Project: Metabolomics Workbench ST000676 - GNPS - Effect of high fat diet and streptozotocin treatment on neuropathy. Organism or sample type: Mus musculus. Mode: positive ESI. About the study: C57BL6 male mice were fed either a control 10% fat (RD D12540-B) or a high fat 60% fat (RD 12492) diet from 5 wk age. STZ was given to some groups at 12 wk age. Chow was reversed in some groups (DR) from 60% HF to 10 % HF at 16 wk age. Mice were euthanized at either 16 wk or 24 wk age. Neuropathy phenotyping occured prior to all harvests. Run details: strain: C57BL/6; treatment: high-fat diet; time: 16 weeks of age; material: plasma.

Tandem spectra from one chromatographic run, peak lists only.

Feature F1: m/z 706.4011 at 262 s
strong (>30%): 706.398
medium (5-30%): 413.260 88.113
weak (<5%): 704.168 689.537 689.436 689.402 660.152 648.523 646.200 646.170 644.839 644.409 618.354 617.175 616.182 601.256 520.346 428.326 428.288 427.281 367.332 316.192 316.177 301.141 299.248 211.146

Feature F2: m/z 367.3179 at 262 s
strong (>30%): 89.116 88.112
medium (5-30%): 367.319 322.309
weak (<5%): 280.096 88.076

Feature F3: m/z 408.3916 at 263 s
strong (>30%): 391.285 149.023
medium (5-30%): 279.159 167.033
weak (<5%): 261.149 113.132 71.087 57.072

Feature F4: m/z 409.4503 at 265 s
strong (>30%): 409.452
medium (5-30%): 392.287 150.026 149.023
weak (<5%): 280.161 279.158 262.150 241.262 213.231 168.039 167.033 113.133 71.087

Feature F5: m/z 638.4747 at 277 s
strong (>30%): 621.310
medium (5-30%): 301.141
weak (<5%): 638.475 377.087 321.028

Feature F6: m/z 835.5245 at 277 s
strong (>30%): 835.530
medium (5-30%): 818.492 762.435 706.376 219.173
weak (<5%): 817.512 800.515 762.398 744.466 715.443 705.396 688.378 650.320 600.324 594.276 593.270 582.334 562.346 544.272 525.285 510.190 499.223 442.203 391.282 382.163 280.096 220.175 217.152

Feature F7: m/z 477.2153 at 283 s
strong (>30%): 417.159 335.176
medium (5-30%): 477.215 361.096 305.036 279.114 271.205 223.051 215.142
weak (<5%): 213.164 193.042

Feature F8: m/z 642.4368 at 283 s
strong (>30%): 625.322
medium (5-30%): 642.439 625.409 569.261 513.199 512.192
weak (<5%): 624.315 568.262 505.352

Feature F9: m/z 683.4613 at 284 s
strong (>30%): 623.316
medium (5-30%): 622.312 567.253 566.252 511.189 510.188
weak (<5%): 643.289 621.315 509.182 454.127 336.181

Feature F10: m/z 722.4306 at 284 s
strong (>30%): 722.422 621.310
medium (5-30%): 565.245 509.182 102.128

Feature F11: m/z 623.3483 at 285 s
strong (>30%): 567.254 511.192 510.189
medium (5-30%): 566.249 509.182 455.129 454.126 337.184 336.181 335.177 281.120 280.117 279.115 273.212 272.209 271.204 224.055 223.052
weak (<5%): 621.332 453.124 435.158 434.158 399.066 398.066 225.058 216.147 215.143

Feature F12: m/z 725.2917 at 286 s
strong (>30%): 725.293 643.292
medium (5-30%): 624.313
weak (<5%): 684.236 623.320 622.314

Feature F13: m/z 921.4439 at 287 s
strong (>30%): 921.444 643.291
medium (5-30%): 301.140

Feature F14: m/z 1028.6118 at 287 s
strong (>30%): 638.336 621.309
medium (5-30%): 1028.606 565.246
weak (<5%): 509.181 391.283

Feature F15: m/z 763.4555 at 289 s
strong (>30%): 763.452 143.154
medium (5-30%): 703.301 643.288 616.172 143.117
weak (<5%): 621.308

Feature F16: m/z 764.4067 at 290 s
strong (>30%): 621.310
medium (5-30%): 704.305 663.321 579.532 565.246 509.186 306.279 144.157 143.154
weak (<5%): 746.505 644.291 617.177 453.125 335.173 144.111 143.118

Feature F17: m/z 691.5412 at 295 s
strong (>30%): 691.541 413.267 301.142
medium (5-30%): 184.073

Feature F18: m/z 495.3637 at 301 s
strong (>30%): 495.366 419.353 413.267
medium (5-30%): 153.055
weak (<5%): 477.219 374.954 301.145 169.052 125.058 59.063

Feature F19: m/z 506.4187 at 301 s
strong (>30%): 506.421 88.112
medium (5-30%): 489.330 446.379
weak (<5%): 488.665 488.389 445.369 433.268 432.308 428.368 418.380 308.298 290.309 116.142 115.085 82.079

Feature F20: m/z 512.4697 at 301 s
strong (>30%): 512.466 435.349
medium (5-30%): 495.373 449.356 417.332 407.354 391.359 379.358 375.326
weak (<5%): 477.352 453.410 431.336 421.377 421.356 419.357 409.334 399.320 391.314 389.342 381.342 373.349 373.322 371.329 361.287 357.306 335.331 141.055 125.060

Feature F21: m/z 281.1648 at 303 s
strong (>30%): 151.028 150.026 149.023
medium (5-30%): 281.164 207.089 206.090
weak (<5%): 205.084 123.035 122.031 121.028 65.039

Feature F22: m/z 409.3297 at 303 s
strong (>30%): 409.331 392.288 150.026 149.022
medium (5-30%): 391.326 280.161 168.039 167.033
weak (<5%): 392.357 373.309 279.193 279.156 265.188 262.151 261.150 205.126 177.089 165.090 121.028 113.132 71.086 57.073

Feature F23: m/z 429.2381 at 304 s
strong (>30%): 429.239
medium (5-30%): 165.090
weak (<5%): 412.380 383.335 333.164 205.125 177.094 163.109 161.096 137.090 119.080 59.059

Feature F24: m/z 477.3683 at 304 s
strong (>30%): 477.374
medium (5-30%): 459.389 445.363 417.342 59.063
weak (<5%): 460.296 449.381 449.360 445.385 435.355 435.334 433.057 431.352 417.310 417.170 417.151 414.958 399.321 389.341 389.318 375.317 361.089 335.193 271.197 191.104 149.019 87.054

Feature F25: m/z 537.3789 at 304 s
strong (>30%): 537.380 389.341
medium (5-30%): 519.373 477.356 459.337 455.312 449.362 442.121 431.346 417.334 393.327 351.329 153.057 125.062
weak (<5%): 501.491 441.334 435.348 435.326 399.320 391.347 381.354 307.300 282.053 231.084 221.119 213.077 155.069 155.064

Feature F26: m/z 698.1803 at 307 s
strong (>30%): 698.179 639.454 638.154 515.462
medium (5-30%): 657.309 656.164 638.450 594.170 521.150 514.456
weak (<5%): 653.459 630.455 521.131 146.985

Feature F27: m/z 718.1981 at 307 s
strong (>30%): 616.174
medium (5-30%): 718.204 184.073

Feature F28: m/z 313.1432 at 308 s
strong (>30%): 313.145 205.084 149.023 91.055
weak (<5%): 295.266 255.144 231.062 212.112 181.085 170.084 151.153 105.031

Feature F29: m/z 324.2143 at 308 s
strong (>30%): 324.215 279.159 205.084 149.024
medium (5-30%): 307.175 307.153 289.243 289.160 279.094 263.975 223.098 139.019 115.082 98.974 86.095 59.053

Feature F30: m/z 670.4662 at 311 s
strong (>30%): 670.472 653.441 519.368 385.294
medium (5-30%): 501.356 239.236 119.086
weak (<5%): 367.290 135.080

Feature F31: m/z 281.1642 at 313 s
strong (>30%): 151.029 150.026 149.023
medium (5-30%): 281.165 207.091 206.090
weak (<5%): 205.085 123.032 121.029

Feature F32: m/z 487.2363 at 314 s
strong (>30%): 487.241 445.370 417.159
medium (5-30%): 427.359 361.103 165.087 147.016 97.077
weak (<5%): 468.953 339.039 305.037 301.211 229.006 210.997 209.107 209.080 203.109 191.111 189.127 165.031 151.075 147.119

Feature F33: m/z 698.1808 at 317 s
strong (>30%): 698.182 638.163
medium (5-30%): 656.178 594.168 521.141
weak (<5%): 656.151 639.448 550.229 518.502

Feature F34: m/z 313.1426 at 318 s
strong (>30%): 149.022 91.055
medium (5-30%): 271.930 212.137 205.084
weak (<5%): 255.191 239.073 121.025

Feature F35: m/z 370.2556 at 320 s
strong (>30%): 370.259
medium (5-30%): 361.250 353.342 262.249 222.019 162.946 118.920
weak (<5%): 362.148 361.757 355.239 353.266 302.144 267.981 263.261 262.230 240.030 227.133 222.038 201.958 184.071 180.953 148.123 147.121 139.151 136.929 104.113 91.050 69.075

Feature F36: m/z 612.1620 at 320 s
strong (>30%): 612.156 355.069 297.082 281.050
medium (5-30%): 595.149 595.123 487.069 373.083 371.103 299.067 267.001 225.042 223.061 207.032
weak (<5%): 595.414 595.389 577.466 577.428 577.199 299.052 265.020 190.995

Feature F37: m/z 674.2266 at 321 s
strong (>30%): 674.231 616.178 614.180
medium (5-30%): 557.142

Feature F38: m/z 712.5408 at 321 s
strong (>30%): 701.559
medium (5-30%): 702.560 664.467 540.478 184.072
weak (<5%): 699.313 665.466 653.470

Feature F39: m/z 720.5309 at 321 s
strong (>30%): 720.537
medium (5-30%): 703.554 618.185 616.179 558.509 463.303 184.071
weak (<5%): 691.484 690.999 680.418 674.218 621.367 621.342 617.186 540.498 522.481 518.500 518.481 500.483 445.295 427.275 371.258 353.248 335.239 325.258 307.252 307.240 185.081

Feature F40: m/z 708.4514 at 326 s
strong (>30%): 621.346 88.113
medium (5-30%): 691.339 649.493 593.523 593.504 430.239 184.072

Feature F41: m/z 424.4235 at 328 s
strong (>30%): 424.422 59.063
medium (5-30%): 407.394 389.363 355.256
weak (<5%): 364.759 364.260 323.224

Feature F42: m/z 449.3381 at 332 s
strong (>30%): 449.340 59.062
medium (5-30%): 431.382
weak (<5%): 165.090

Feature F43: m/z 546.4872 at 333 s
strong (>30%): 546.481 487.275 100.112
medium (5-30%): 529.392 529.361 528.339 487.310 403.222 323.200 315.175 247.203 121.059 83.084
weak (<5%): 270.279 133.089

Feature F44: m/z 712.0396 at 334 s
strong (>30%): 653.469 652.465 529.477 528.473
weak (<5%): 712.038 146.981

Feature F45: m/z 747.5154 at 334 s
strong (>30%): 747.518 689.557 469.364 301.140
medium (5-30%): 184.073

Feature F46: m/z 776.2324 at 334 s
strong (>30%): 776.233 371.099
medium (5-30%): 741.195 717.446 593.457 503.108 445.120 429.089 355.070 341.015 297.083 281.050 223.063 184.072
weak (<5%): 773.740 730.528 725.167 689.557 617.180 571.467 519.142 415.043 389.110 266.999 221.082 207.031 185.076 147.064

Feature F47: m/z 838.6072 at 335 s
strong (>30%): 838.605 780.553
medium (5-30%): 184.072

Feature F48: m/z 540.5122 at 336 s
strong (>30%): 540.508
medium (5-30%): 523.431 88.114 59.063
weak (<5%): 523.413 522.406 505.485 505.412 499.363 487.455 454.258 453.376 452.375 437.207 437.192 327.191 283.049 262.993 262.145 261.106 221.137 133.102 89.117 83.086

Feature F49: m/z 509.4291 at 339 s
strong (>30%): 451.377 119.027 59.063
medium (5-30%): 507.829 391.275 317.111 237.155 187.027 57.076

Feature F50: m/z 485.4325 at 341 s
strong (>30%): 270.287 59.061
medium (5-30%): 468.329 272.291 271.280
weak (<5%): 450.225

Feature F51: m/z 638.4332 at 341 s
strong (>30%): 638.432 621.306
medium (5-30%): 565.247 509.181 88.113
weak (<5%): 453.120 335.178 279.118 223.051
